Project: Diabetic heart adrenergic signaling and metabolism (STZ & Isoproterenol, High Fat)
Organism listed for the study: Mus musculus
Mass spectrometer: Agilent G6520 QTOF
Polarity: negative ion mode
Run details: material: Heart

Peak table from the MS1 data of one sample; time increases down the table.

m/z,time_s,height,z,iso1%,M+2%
330.917,1952,7.6e2,-,-,-
214.913,1952,7.5e2,-,-,-
280.904,1952,6.1e2,-,-,-
938.996,1954,1.0e3,-,-,-
442.133,1954,7.3e2,-,-,-
276.934,1954,5.9e2,-,-,-
230.917,1955,6.1e2,-,-,-
996.011,1956,6.2e2,-,-,-
325.182,1956,5.7e2,-,-,-
273.886,1956,5.6e2,-,-,-
289.065,1957,1.0e3,-,-,-
613.900,1957,7.6e2,-,-,-
380.975,1957,6.9e2,-,-,-
214.917,1958,7.2e2,-,-,-
155.949,1958,5.7e2,-,-,-
407.158,1958,5.6e2,-,-,-
135.896,1961,6.7e2,-,-,-
241.217,1961,5.9e2,-,-,-
259.922,1962,1.1e3,-,-,-
210.932,1962,9.3e2,-,-,-
271.101,1964,9.1e2,-,-,-
260.919,1964,7.0e2,-,-,-
291.086,1965,9.2e2,-,-,-
130.994,1965,6.7e2,-,-,-
209.067,1965,5.9e2,-,-,-
141.018,1965,5.7e2,-,-,-
330.920,1966,1.2e3,-,-,-
275.110,1966,1.1e3,-,-,-
249.034,1966,7.4e2,-,-,-
162.841,1966,6.0e2,-,-,-
316.878,1967,9.3e2,-,-,-
430.975,1968,8.2e2,-,-,-
329.288,1968,6.9e2,-,-,-
273.882,1968,6.4e2,-,-,-
257.924,1969,1.1e3,-,-,-
291.093,1969,8.7e2,-,-,-
469.948,1969,5.9e2,-,-,-
599.237,1970,7.9e2,-,-,-
380.974,1972,7.4e2,-,-,-
265.027,1972,5.9e2,-,-,-
173.958,1973,8.2e2,-,-,-
230.916,1973,7.6e2,-,-,-
274.054,1973,5.8e2,-,-,-
193.055,1973,5.7e2,-,-,-
325.032,1975,1.1e3,-,-,-
195.810,1975,6.3e2,-,-,-
325.187,1975,6.1e2,-,-,-
177.042,1976,1.1e3,-,-,-
599.233,1976,9.0e2,-,-,-
332.272,1976,9.0e2,-,-,-
265.148,1976,8.5e2,-,-,-
367.244,1977,8.2e2,-,-,-
325.026,1979,1.1e3,-,-,-
281.247,1979,7.8e2,-,-,-
208.072,1980,1.1e3,-,-,-
325.182,1980,7.4e2,-,-,-
280.985,1980,6.2e2,-,-,-
273.884,1980,6.0e2,-,-,-
159.892,1980,5.6e2,-,-,-
209.071,1981,6.4e2,-,-,-
330.974,1981,5.7e2,-,-,-
422.230,1982,1.2e3,-,-,-
271.100,1982,8.8e2,-,-,-
174.956,1982,8.5e2,-,-,-
196.905,1983,9.7e2,-,-,-
265.030,1983,7.2e2,-,-,-
276.933,1983,6.4e2,-,-,-
293.180,1984,8.2e2,-,-,-
263.007,1985,9.9e2,-,-,-
292.887,1988,6.3e2,-,-,-
271.098,1989,7.1e2,-,-,-
302.928,1989,6.8e2,-,-,-
480.970,1989,6.4e2,-,-,-
265.151,1990,8.8e2,-,-,-
195.812,1990,7.9e2,-,-,-
284.266,1990,6.3e2,-,-,-
600.234,1991,6.1e2,-,-,-
938.994,1993,9.2e2,-,-,-
197.810,1993,7.7e2,-,-,-
868.611,1993,5.6e2,-,-,-
256.237,1994,8.1e2,-,-,-
367.242,1995,7.2e2,-,-,-
288.914,1995,6.8e2,-,-,-
193.054,1995,6.4e2,-,-,-
92.929,1995,6.4e2,-,-,-
188.938,1996,7.0e2,-,-,-
332.268,1997,8.4e2,-,-,-
389.311,1997,6.5e2,-,-,-
280.902,1998,5.8e2,-,-,-
120.039,2001,9.0e2,-,-,-
380.977,2001,7.3e2,-,-,-
407.154,2001,5.6e2,-,-,-
285.098,2002,1.2e3,-,-,-
260.920,2002,7.6e2,-,-,-
430.977,2002,6.5e2,-,-,-
235.001,2003,6.5e2,-,-,-
241.220,2003,5.6e2,-,-,-
330.978,2004,7.0e2,-,-,-
227.203,2004,6.6e2,-,-,-
234.924,2005,7.2e2,-,-,-
171.138,2006,6.5e2,-,-,-
310.991,2006,6.3e2,-,-,-
465.136,2009,8.1e2,-,-,-
329.289,2009,6.9e2,-,-,-
291.090,2010,1.1e3,-,-,-
288.911,2010,8.1e2,-,-,-
406.158,2011,9.4e2,-,-,-
693.975,2011,6.5e2,-,-,-
198.957,2012,1.1e3,-,-,-
157.123,2012,8.6e2,-,-,-
318.882,2012,8.1e2,-,-,-
256.239,2013,7.2e2,-,-,-
325.028,2014,1.0e3,-,-,-
265.149,2014,9.0e2,-,-,-
195.811,2014,7.5e2,-,-,-
214.917,2015,7.0e2,-,-,-
173.961,2015,6.2e2,-,-,-
230.988,2015,6.1e2,-,-,-
367.245,2016,9.0e2,-,-,-
202.055,2016,7.3e2,-,-,-
693.969,2016,6.2e2,-,-,-
263.010,2017,6.4e2,-,-,-
212.084,2017,6.1e2,-,-,-
442.137,2018,1.0e3,-,-,-
174.957,2018,6.7e2,-,-,-
293.176,2018,6.3e2,-,-,-
284.267,2019,7.3e2,-,-,-
259.924,2019,7.2e2,-,-,-
260.920,2019,6.3e2,-,-,-
330.924,2020,9.3e2,-,-,-
199.804,2020,5.6e2,-,-,-
635.209,2021,9.0e2,-,-,-
210.931,2022,7.0e2,-,-,-
316.882,2024,1.1e3,-,-,-
406.160,2024,9.0e2,-,-,-
291.090,2024,8.5e2,-,-,-
332.271,2024,8.5e2,-,-,-
234.924,2024,6.4e2,-,-,-
265.149,2025,8.8e2,-,-,-
249.035,2025,7.5e2,-,-,-
176.982,2025,6.2e2,-,-,-
430.973,2025,5.8e2,-,-,-
141.015,2025,5.7e2,-,-,-
138.942,2026,6.9e2,-,-,-
311.169,2026,5.9e2,-,-,-
345.093,2027,6.6e2,-,-,-
160.842,2027,6.5e2,-,-,-
465.132,2029,9.0e2,-,-,-
691.977,2029,6.8e2,-,-,-
293.181,2029,6.1e2,-,-,-
265.027,2029,5.9e2,-,-,-
724.506,2030,6.1e2,-,-,-
376.843,2030,5.7e2,-,-,-
173.961,2031,6.3e2,-,-,-
407.158,2031,5.6e2,-,-,-
193.055,2031,5.6e2,-,-,-
289.060,2032,1.2e3,-,-,-
336.903,2032,1.1e3,-,-,-
263.011,2032,9.8e2,-,-,-
188.940,2032,7.2e2,-,-,-
396.862,2032,6.5e2,-,-,-
263.006,2033,8.2e2,-,-,-
233.923,2035,8.8e2,-,-,-
380.976,2036,8.3e2,-,-,-
156.944,2036,6.9e2,-,-,-
613.899,2036,6.0e2,-,-,-
157.124,2036,5.8e2,-,-,-
130.994,2037,6.3e2,-,-,-
422.231,2038,1.0e3,-,-,-
227.200,2038,5.9e2,-,-,-
152.941,2038,5.7e2,-,-,-
271.101,2039,1.1e3,-,-,-
406.157,2039,1.0e3,-,-,-
318.879,2039,7.9e2,-,-,-
367.241,2039,7.3e2,-,-,-
230.916,2039,7.1e2,-,-,-
330.979,2041,8.1e2,-,-,-
289.062,2042,1.1e3,-,-,-
291.089,2042,1.0e3,-,-,-
197.808,2042,9.1e2,-,-,-
430.978,2042,6.7e2,-,-,-
234.999,2042,6.5e2,-,-,-
256.236,2043,7.8e2,-,-,-
332.269,2045,9.6e2,-,-,-
120.036,2045,7.0e2,-,-,-
176.981,2046,5.6e2,-,-,-
281.251,2047,5.9e2,-,-,-
171.139,2047,5.6e2,-,-,-
227.205,2048,7.9e2,-,-,-
157.123,2048,6.6e2,-,-,-
263.006,2049,7.4e2,-,-,-
647.470,2049,6.9e2,-,-,-
208.070,2050,1.0e3,-,-,-
214.913,2050,6.8e2,-,-,-
302.926,2050,6.1e2,-,-,-
291.096,2052,7.1e2,-,-,-
260.922,2052,5.8e2,-,-,-
325.024,2053,9.7e2,-,-,-
210.933,2053,8.8e2,-,-,-
162.840,2053,6.1e2,-,-,-
174.956,2055,5.9e2,-,-,-
241.216,2055,5.9e2,-,-,-
230.985,2056,7.1e2,-,-,-
280.987,2056,6.6e2,-,-,-
336.902,2058,9.5e2,-,-,-
199.806,2058,6.5e2,-,-,-
227.205,2059,7.0e2,-,-,-
249.038,2060,7.8e2,-,-,-
135.894,2060,7.2e2,-,-,-
210.932,2060,6.4e2,-,-,-
984.998,2060,5.9e2,-,-,-
280.983,2062,8.2e2,-,-,-
284.268,2063,7.7e2,-,-,-
274.054,2063,7.4e2,-,-,-
256.235,2063,5.6e2,-,-,-
380.971,2064,7.5e2,-,-,-
367.244,2064,7.1e2,-,-,-
288.914,2065,6.8e2,-,-,-
332.916,2065,5.9e2,-,-,-
442.135,2066,1.1e3,-,-,-
241.218,2067,5.7e2,-,-,-
635.213,2068,7.2e2,-,-,-
192.911,2069,5.8e2,-,-,-
138.943,2070,6.9e2,-,-,-
271.103,2071,1.0e3,-,-,-
330.920,2071,9.6e2,-,-,-
141.017,2071,8.0e2,-,-,-
288.909,2072,7.2e2,-,-,-
318.887,2072,6.8e2,-,-,-
465.134,2074,8.5e2,-,-,-
281.253,2074,5.8e2,-,-,-
691.982,2075,7.2e2,-,-,-
367.239,2075,6.1e2,-,-,-
637.208,2077,6.5e2,-,-,-
174.958,2077,6.0e2,-,-,-
291.089,2079,9.3e2,-,-,-
327.027,2079,5.7e2,-,-,-
230.988,2080,7.2e2,-,-,-
280.983,2080,6.4e2,-,-,-
98.953,2080,6.0e2,-,-,-
249.032,2080,5.9e2,-,-,-
241.215,2081,5.9e2,-,-,-
318.880,2082,6.4e2,-,-,-
325.024,2083,8.3e2,-,-,-
188.942,2083,6.6e2,-,-,-
234.924,2085,7.7e2,-,-,-
263.010,2085,7.4e2,-,-,-
227.199,2085,6.5e2,-,-,-
430.973,2086,6.1e2,-,-,-
230.985,2088,6.0e2,-,-,-
330.975,2090,5.8e2,-,-,-
280.986,2091,6.6e2,-,-,-
288.912,2092,6.7e2,-,-,-
465.134,2093,7.9e2,-,-,-
330.983,2095,6.2e2,-,-,-
